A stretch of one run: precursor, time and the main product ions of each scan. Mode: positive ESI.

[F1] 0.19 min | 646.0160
m/z          I
644.0087     100
551.1841     5
536.3603     5
384.8936     7
378.0588     11
373.9470     6
341.9467     6

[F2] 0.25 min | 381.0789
m/z          I
381.0780     100
363.0740     3
159.0356     3
139.0246     3

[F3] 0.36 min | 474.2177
m/z          I
325.1108     2
221.0200     3
163.0593     6
145.0487     12
133.1050     7
133.0607     3
132.1014     100
132.0765     3
97.0290      5
86.0974      28

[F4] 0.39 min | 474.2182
m/z          I
325.1109     2
221.0145     2
208.0608     3
163.0616     14
145.0498     12
133.1038     9
132.1011     100
132.0792     4
127.0376     6
87.0996      5
86.0965      39
85.0294      9

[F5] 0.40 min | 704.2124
m/z          I
366.1070     5
365.1051     100
363.0991     3
362.0962     34
353.0910     5
325.1117     5
281.0682     2
272.0652     3
163.0597     15
145.0487     4

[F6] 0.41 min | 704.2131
m/z          I
366.1077     5
365.1049     100
363.0976     3
362.0961     32
353.0923     6
325.1122     5
281.0697     2
272.0649     4
163.0595     16
145.0496     5

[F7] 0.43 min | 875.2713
m/z          I
533.6564     5
533.1548     11
364.0952     3
363.0984     10
362.0963     100
353.0916     3

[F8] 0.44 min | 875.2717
m/z          I
533.6570     5
533.1539     12
363.1000     8
362.0959     100
353.0923     5

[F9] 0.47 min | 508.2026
m/z          I
365.1072     11
167.0896     7
166.0863     68
149.0593     6
138.0524     3
131.0489     4
120.0806     100
103.0566     4
91.0401      2

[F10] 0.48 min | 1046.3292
m/z          I
534.1601     7
533.6550     18
533.1528     52
365.1056     16
363.0987     9
362.0953     100
343.1216     4
325.1123     9
204.0902     2
163.0596     6

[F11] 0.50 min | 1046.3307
m/z          I
534.1569     8
533.6560     22
533.1531     56
365.1039     16
364.0990     3
363.0961     11
362.0957     100
343.1228     6
325.1142     6
163.0585     5

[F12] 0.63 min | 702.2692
m/z          I
365.1041     22
363.0995     8
362.0961     100
353.0923     20
344.0845     7
343.1234     5
325.1108     12
321.0460     2
281.0712     11
272.0692     10
263.0568     4
251.0543     2
200.0449     2
191.0413     2
164.0630     2
163.0596     41
145.0495     8

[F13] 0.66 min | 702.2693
m/z          I
365.1060     14
364.0946     6
363.0985     8
362.0978     100
354.0974     3
353.0930     16
344.0819     8
343.1256     6
329.0338     3
326.1140     2
325.1134     12
321.0520     4
291.0440     2
281.0718     3
279.0407     2
272.0643     9
263.0587     6
242.0650     3
182.0356     3
164.0631     4
163.0596     33
145.0490     10
85.0296      3

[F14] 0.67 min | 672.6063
m/z          I
622.0271     15
514.0588     4
496.9679     5
483.1071     5
430.0735     5
421.0720     9
393.0667     5
385.9160     6
381.0682     9
365.0993     13
363.0960     4
362.0974     100
361.8682     4
355.0877     8
354.0054     6
353.0911     25
344.0860     11
332.0814     8
322.0532     4
321.0439     15
313.9592     5
290.9288     5
281.0691     17
279.0329     13
273.0658     5
272.0650     34
263.0578     33
262.0301     4
261.0264     12
240.0105     6
212.0365     6
200.0416     31
191.0396     29
184.0715     6
182.0323     7
158.9969     4

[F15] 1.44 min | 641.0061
m/z          I
623.0248     37
622.0305     47
602.0312     100
552.9242     35
546.0732     36
458.8678     40
456.0146     34
417.9250     40
390.9400     50
356.2326     39
266.9256     35
250.9461     42
246.0010     41
204.9586     45

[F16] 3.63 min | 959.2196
m/z          I
928.4247     5
883.7084     6
878.3636     5
859.4227     5
859.1467     10
858.9000     14
858.6526     7
858.3924     15
830.3892     8
830.1411     5
808.6874     6
787.8633     5
759.6772     9
759.3252     6
729.3593     5
721.6604     6
672.8240     5
654.9523     6
625.3141     6
622.0342     5
570.6512     5
560.0344     6
519.2456     7
399.1591     5
385.2489     9
319.2107     5
302.1777     5
287.1765     17
286.1758     100
212.1499     6
211.1467     28
189.1227     15
183.1481     54

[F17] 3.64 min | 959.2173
m/z          I
888.1664     8
887.9142     7
863.9186     8
858.6457     7
850.7556     6
833.8775     7
831.6377     6
831.1310     11
830.4080     6
827.0522     8
825.8613     7
825.6429     11
809.6331     6
787.8841     6
764.9266     8
709.0416     6
694.6623     7
649.4269     7
643.4481     7
504.7647     11
499.3570     8
488.4125     6
433.1433     9
342.7101     10
295.2249     6
293.2066     6
287.1749     17
286.2260     7
286.1746     100
217.0968     6
212.1478     18
211.1446     41
189.1230     15
183.1484     19
171.1131     6
86.1002      9

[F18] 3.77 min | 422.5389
m/z          I
415.9912     34
396.0261     32
393.9613     55
356.9329     42
349.9772     40
347.0704     31
308.9558     33
303.0341     40
277.9810     35
266.9743     43
263.1360     30
255.8812     41
250.9749     32
247.0842     55
230.9820     51
229.9554     44
225.0026     41
218.0289     44
217.9751     38
214.9628     31
209.0233     32
206.9205     30
195.0556     40
185.0351     34
183.9352     38
173.0210     46
167.0214     87
166.9757     36
141.9258     31
134.9995     51
131.9844     55
131.0030     100
100.9985     30

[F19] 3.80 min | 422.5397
m/z          I
415.9687     21
393.9666     27
388.3823     19
354.9026     26
352.9393     24
343.2116     19
331.8909     20
330.9733     21
321.2295     19
313.0393     23
292.9548     27
288.9084     28
276.0790     21
243.0585     25
240.0220     25
214.9232     29
190.9048     25
169.0193     26
167.0224     66
149.0112     100
130.9988     21
130.8909     20
124.9929     20
112.9893     18

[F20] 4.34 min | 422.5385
m/z          I
395.9888     45
384.2200     42
371.9636     66
355.2303     53
337.1062     45
332.9402     44
328.8179     54
318.1289     49
302.9441     49
296.9610     55
292.1737     43
276.9021     54
272.9532     51
269.9555     57
266.9396     43
265.9001     46
246.8950     48
243.0580     46
232.9636     46
224.9784     60
210.9197     52
203.0568     58
196.0950     54
185.0382     42
164.9891     48
149.0099     96
131.0041     100

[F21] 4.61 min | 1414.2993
m/z          I
1362.0085    11
1361.5164    14
1361.2518    16
1361.0365    14
1308.9907    12
1308.5104    14
1155.0984    10
1143.6732    17
894.5255     11
894.0165     10
785.4581     11
762.4438     10
663.3872     20
553.3174     12
552.3085     26
454.2432     13
453.2444     24
436.2489     10
423.2933     33
395.3086     19
355.1876     10
354.1763     49
324.2254     13
311.2117     11
310.2103     75
297.1949     10
261.1149     18
226.1164     16
213.1586     55
212.1495     11
211.1457     55
205.1149     12
197.1241     12
186.1621     11
185.1658     31
183.1479     100

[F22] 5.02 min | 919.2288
m/z          I
776.4623     10
740.3881     11
729.4046     22
697.3681     19
641.3787     13
624.3704     12
622.3828     12
598.3103     10
578.3249     11
574.8465     13
565.3086     11
511.2829     23
507.2232     20
467.2503     10
453.2479     16
440.2528     15
436.2524     32
396.2208     13
356.1915     14
354.1800     18
327.1729     20
323.1723     20
245.1282     15
242.1474     14
233.1298     14
227.1686     13
227.1199     11
226.1173     100
212.1477     13
211.1442     39
199.1083     15
198.1224     14
183.1490     45
129.1021     14
115.0878     15
110.0728     22

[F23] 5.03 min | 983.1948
m/z          I
946.5497     10
903.2714     11
862.4739     12
776.4899     10
730.0767     11
697.3673     20
598.3154     20
566.3348     10
565.3149     11
553.2993     9
533.3217     13
511.2869     14
507.2223     14
473.7786     9
470.2441     13
453.2448     13
452.2841     11
440.2549     10
437.2577     10
436.2536     15
424.2297     9
354.1736     20
339.2018     11
323.1790     24
280.1668     17
268.1306     13
242.1467     11
227.1131     11
226.1564     19
226.1163     100
215.1433     10
211.1451     20
199.1032     13
198.1226     10
183.1498     33
129.1048     25

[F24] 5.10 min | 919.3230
m/z          I
753.4475     21
640.8767     13
640.3777     26
626.3817     11
624.3694     28
606.3666     11
598.2949     22
583.8375     23
574.8314     13
511.2865     19
507.2233     24
470.2425     12
448.2253     13
444.2389     17
436.2549     19
354.1760     19
339.2109     15
327.1653     22
325.1829     14
323.1680     20
309.1543     19
282.1790     15
233.1286     11
230.1112     12
226.1544     14
226.1182     100
217.1341     16
211.1434     47
198.1241     21
197.1278     14
183.1492     49
181.0978     14
169.1331     13
129.1001     13
115.0886     13
110.0729     21

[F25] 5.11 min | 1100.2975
m/z          I
1059.6058    15
889.5303     13
729.4055     14
646.8604     13
624.3741     20
566.3409     24
530.8018     14
511.2878     20
480.3260     12
448.2390     13
440.2495     15
437.2556     21
436.2478     14
421.2792     13
355.1811     12
354.1820     26
327.1655     16
326.1829     14
323.1697     28
285.1876     13
282.1810     14
268.1679     16
245.1296     13
230.1125     13
226.1715     14
226.1167     100
217.1328     22
211.1400     26
198.1255     28
184.1524     14
183.1506     28
181.0940     12
169.1325     15
115.0843     18
110.0734     15
101.0684     12

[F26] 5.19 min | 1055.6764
m/z          I
866.4697     12
784.9388     16
776.4646     13
697.3766     13
624.3624     21
598.3062     16
566.3290     16
512.2933     19
507.2256     19
454.2425     14
453.2475     18
438.3052     18
436.2533     44
420.2177     13
410.2453     13
354.1769     22
340.1620     22
339.2000     18
326.1901     13
323.1833     21
297.1922     12
268.1727     13
261.1227     12
245.1265     19
242.1522     12
227.1167     14
226.1489     16
226.1173     100
212.1452     14
211.1427     40
203.1186     16
198.1216     16
183.1504     48
155.1168     12
136.0737     15
129.0996     13

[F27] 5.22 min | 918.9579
m/z          I
889.5380     21
884.5029     14
873.5455     14
845.4106     14
729.4039     16
624.3644     21
598.2975     16
574.8242     14
512.2939     16
487.2950     14
471.2587     16
453.2497     33
422.2357     14
355.1737     22
354.1746     17
349.1824     16
339.2072     19
327.1648     24
324.2304     16
323.1693     32
310.1508     14
286.1423     27
268.1673     16
268.1279     18
243.1446     17
226.1553     14
226.1189     100
211.1469     55
199.1074     17
198.1222     33
183.1507     44
169.1314     52
169.1032     15
156.0750     14
136.0744     26
115.0882     19

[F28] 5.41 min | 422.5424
m/z          I
351.1779     38
350.9434     40
330.9088     43
329.0976     40
324.9731     43
316.9892     45
309.0290     40
306.9883     42
292.9406     39
291.0313     49
283.1060     45
280.9481     45
277.9196     45
257.0274     68
247.8766     44
243.0844     57
232.0496     38
220.9503     46
203.9831     39
203.0006     55
155.0075     52
149.0094     99
131.0015     100
116.9840     41

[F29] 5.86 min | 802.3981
m/z          I
802.3862     2
766.3825     3
664.2431     2
604.3112     2
600.0557     2
586.3146     5
557.3130     4
556.3013     6
466.1586     3
448.1181     3
430.1062     2
398.8685     2
338.2778     12
337.2731     100
324.9714     2
324.0808     3
298.0457     3
277.2208     3
276.1717     2
268.0598     7
250.0448     4
225.0423     2
220.0365     29
188.0890     4
152.0701     3
124.0742     2
121.0769     2
112.9895     2

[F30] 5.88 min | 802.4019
m/z          I
802.4008     3
768.3699     3
726.9891     3
695.4651     3
657.6181     4
557.2934     5
556.3082     17
536.9979     4
509.0839     4
501.9926     3
492.2527     3
488.7220     5
469.3300     3
437.1794     3
431.1070     4
430.1118     5
368.1516     3
366.0627     3
361.3937     3
351.1392     3
350.1469     3
339.2844     3
338.2733     20
337.3416     4
337.2734     100
311.1760     3
293.0135     3
263.2408     7
250.0459     10
221.0378     4
220.0372     47
169.0130     4
157.0996     3
152.0705     6
149.0120     3
147.1174     3

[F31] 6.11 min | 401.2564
m/z          I
283.1435     13
266.1327     8
265.1320     100
249.1541     5
248.1259     3
247.1205     57
229.1096     13
211.1001     14

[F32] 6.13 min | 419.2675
m/z          I
401.2591     3
283.1437     8
267.1339     3
266.1366     15
265.1320     100
248.1262     7
247.1204     58
229.1112     20
211.0994     14

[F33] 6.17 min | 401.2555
m/z          I
397.9709     5
375.9619     5
359.0031     6
348.2938     5
323.2037     6
320.9903     5
287.9565     7
283.1440     21
267.1332     9
266.9568     6
266.1390     12
265.1725     7
265.1326     100
249.1540     14
249.0954     5
248.1237     6
247.1225     92
247.0864     5
246.0203     5
231.0882     5
229.1107     38
229.0788     10
227.0561     5
212.1651     5
211.0976     18
211.0603     6
201.0061     6
176.0827     5
172.8572     5
163.1505     6
159.0314     5
147.0307     7
131.0015     6
119.9540     7
107.0508     8
72.9399      6

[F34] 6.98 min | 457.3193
m/z          I
353.2003     3
311.1736     4
294.1676     6
293.1636     47
277.1865     4
277.1576     2
276.1552     12
275.1523     100
258.1488     2
257.1430     23
239.1311     15

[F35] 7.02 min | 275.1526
m/z          I
275.1527     100
273.1672     2
266.9255     2
258.1460     4
257.2092     2
257.1413     31
243.1211     2
240.1939     2
239.1344     21
231.1468     2
231.0893     2
221.1674     2
221.1277     2
219.1760     2
219.1060     2
200.8002     2
191.8819     2
123.0978     2
108.9984     3
100.0743     2

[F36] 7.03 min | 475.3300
m/z          I
441.3037     2
371.2202     3
353.1942     5
341.2029     2
320.2291     3
311.1714     9
309.1822     2
294.1643     7
293.1628     38
291.2272     2
287.9739     2
277.1532     2
276.1538     6
275.2014     3
275.1517     100
258.9329     2
257.1435     26
239.1329     12
216.9816     2
203.0164     2
164.9883     2
135.9560     2
95.1020      2

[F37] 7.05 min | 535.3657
m/z          I
473.2805     3
393.1465     2
372.2083     6
371.2106     13
355.2068     5
354.2012     14
353.1997     100
337.2051     2
335.1887     27
323.1838     2
314.1387     3
309.1390     7
293.1713     2
291.1265     5
287.1164     3
271.1286     6
270.1091     3
259.1222     3
245.1553     3
170.0303     3

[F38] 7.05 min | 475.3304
m/z          I
475.3330     3
473.3410     3
439.3072     2
379.1472     3
357.2141     2
353.2020     5
347.1026     3
345.0307     2
341.2001     3
337.1992     2
335.2527     2
311.1706     3
307.1623     2
294.1651     5
293.1643     45
283.3415     2
276.1569     11
275.1517     100
258.1442     6
257.1406     21
255.1089     2
239.1335     6
223.0176     3
190.9573     2

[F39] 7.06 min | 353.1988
m/z          I
353.2007     100
336.1916     13
335.1852     19
325.0963     5
309.2253     6
307.2074     7
305.1439     7
293.1660     6
288.3397     8
277.1766     6
275.2488     6
275.1547     8
271.1179     17
265.0663     6
258.1245     6
257.1424     8
257.1046     15
253.1130     6
245.1101     9
241.1558     5
235.1001     6
231.0905     15
217.0741     6
213.0781     10
207.0920     15
205.0701     8
190.9626     7
187.0587     6
175.0988     8
173.0130     6
171.9836     6
171.0362     11
160.9884     12
154.9433     7
133.9675     6
124.9889     7

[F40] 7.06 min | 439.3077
m/z          I
419.1712     5
416.2351     3
399.1834     3
381.1635     4
371.2119     4
353.2066     4
347.2231     5
341.2027     7
311.1785     16
309.1763     3
308.1698     3
297.0505     3
293.1624     73
289.1519     5
276.1546     13
275.1527     100
267.9763     5
265.0358     4
257.1410     23
239.1336     19
233.0628     3
227.1916     5
217.0836     4
183.1836     4
142.9465     3
140.0812     5
117.0525     4
97.9693      5

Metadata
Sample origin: Homo sapiens
Instrument: maXis
Run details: extract: methanol-water (4:1); material: breast milk; clinical group: healthy; method: positive ESI, C18 RP-UPLC, maXis Impact, 5 uL injection
Tags: breast milk, GNPS, SEED CMI
Repository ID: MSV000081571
